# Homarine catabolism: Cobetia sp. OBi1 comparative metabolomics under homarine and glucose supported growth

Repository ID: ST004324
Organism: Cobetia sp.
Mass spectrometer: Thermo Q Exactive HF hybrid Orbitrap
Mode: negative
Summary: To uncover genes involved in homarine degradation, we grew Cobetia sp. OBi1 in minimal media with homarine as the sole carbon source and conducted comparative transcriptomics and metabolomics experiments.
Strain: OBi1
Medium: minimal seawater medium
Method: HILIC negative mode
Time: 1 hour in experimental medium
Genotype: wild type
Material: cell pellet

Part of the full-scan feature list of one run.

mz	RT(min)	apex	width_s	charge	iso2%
197.808	8.85	4.6e4	21	-	-
116.024	8.85	3.1e4	7	-	-
196.065	8.86	1.2e5	72	-	-
161.012	8.86	4.0e4	20	-	-
406.903	8.86	3.5e4	30	-	-
258.921	8.88	2.4e5	39	-	-
125.035	8.88	1.8e5	24	-	-
311.912	8.88	9.8e4	37	-	-
257.925	8.88	7.0e4	37	-	-
337.899	8.88	4.0e4	45	-	-
152.995	8.88	3.3e4	18	-	-
130.888	8.90	8.5e4	49	-	-
197.022	8.91	6.1e4	11	-	-
198.078	8.91	3.3e4	10	-	-
334.913	8.91	3.0e4	20	-	-
251.077	8.93	8.0e4	17	-	-
195.811	8.93	4.2e4	31	-	-
329.923	8.96	1.5e5	38	-	-
249.098	8.96	1.1e5	17	-	-
276.932	8.98	1.2e5	37	-	-
315.905	8.98	3.5e4	25	-	-
210.059	9.00	8.2e4	16	-	-
333.916	9.00	4.2e4	45	-	-
96.722	9.00	3.4e4	14	-	-
93.020	9.01	9.0e4	5	-	-
96.987	9.01	5.7e4	24	-	-
61.998	9.03	6.7e4	19	-	-
366.887	9.03	3.1e4	43	-	-
199.805	9.03	3.1e4	25	-	-
474.173	9.05	2.5e5	12	1	-
114.055	9.05	1.1e5	15	-	-
121.099	9.05	7.1e4	15	-	-
259.921	9.05	4.8e4	32	-	-
236.583	9.05	3.2e4	11	-	-
128.891	9.06	8.7e4	42	-	-
216.088	9.06	7.6e4	20	-	-
132.886	9.06	4.0e4	42	-	-
290.906	9.06	3.1e4	10	-	-
114.935	9.08	1.8e5	5	-	-
105.018	9.09	1.6e5	9	-	-
187.097	9.09	8.7e4	16	-	-
233.924	9.09	5.6e4	43	-	-
96.722	9.09	3.6e4	6	-	-
414.089	9.11	7.0e4	13	-	-
386.103	9.11	5.4e4	29	-	-
376.119	9.11	4.7e4	13	-	-
177.040	9.11	3.4e4	21	-	-
61.001	9.13	1.7e5	17	-	-
677.287	9.13	4.7e4	21	-	-
323.047	9.14	1.7e5	17	1	-
412.091	9.14	7.8e4	14	-	-
179.056	9.14	3.1e4	20	-	-
641.311	9.16	4.2e4	17	-	-
210.938	9.16	3.8e4	10	-	-
216.042	9.16	3.0e4	15	-	-
80.974	9.18	2.2e5	31	-	-
146.072	9.18	2.7e4	10	-	-
287.070	9.19	1.7e5	17	1	-
180.066	9.19	1.1e5	18	-	-
150.041	9.19	7.6e4	16	-	-
325.044	9.19	7.5e4	14	-	-
116.003	9.19	6.0e4	19	-	-
196.801	9.19	3.6e4	78	-	-
310.903	9.19	2.7e4	14	-	-
178.054	9.21	4.0e4	33	-	-
194.804	9.22	5.1e4	65	-	-
98.984	9.22	3.0e4	26	-	-
65.013	9.25	2.0e5	4	-	-
138.066	9.25	4.7e4	5	-	-
175.062	9.25	4.6e4	9	-	-
144.056	9.25	3.5e4	8	-	-
149.046	9.25	3.3e4	12	-	-
104.024	9.25	3.1e4	9	-	-
67.029	9.25	2.9e4	12	-	-
131.036	9.27	1.2e5	7	-	-
116.003	9.27	5.1e4	6	-	-
89.013	9.27	3.0e4	9	-	-
114.935	9.29	1.9e5	15	-	-
204.088	9.29	9.8e4	16	-	-
364.890	9.29	5.7e4	42	-	-
234.922	9.29	4.7e4	44	-	-
292.892	9.29	2.8e4	17	-	-
118.000	9.30	3.6e4	48	-	-
268.902	9.32	4.9e4	41	-	-
146.866	9.32	2.9e4	11	-	-
115.087	9.33	7.9e4	9	-	-
291.210	9.35	2.9e4	8	-	-
257.939	9.36	8.3e4	24	-	-
90.009	9.38	9.4e4	9	-	-
217.036	9.38	6.6e4	18	-	-
172.007	9.38	5.1e4	33	-	-
89.013	9.38	3.4e4	10	-	-
117.066	9.39	2.2e5	15	-	-
82.971	9.41	1.9e5	41	-	-
160.074	9.41	9.3e4	18	-	-
227.282	9.41	4.6e4	11	-	-
784.152	9.41	3.8e4	9	-	-
146.072	9.41	3.4e4	18	-	-
123.008	9.41	3.3e4	70	-	-
92.024	9.42	2.5e5	10	-	-
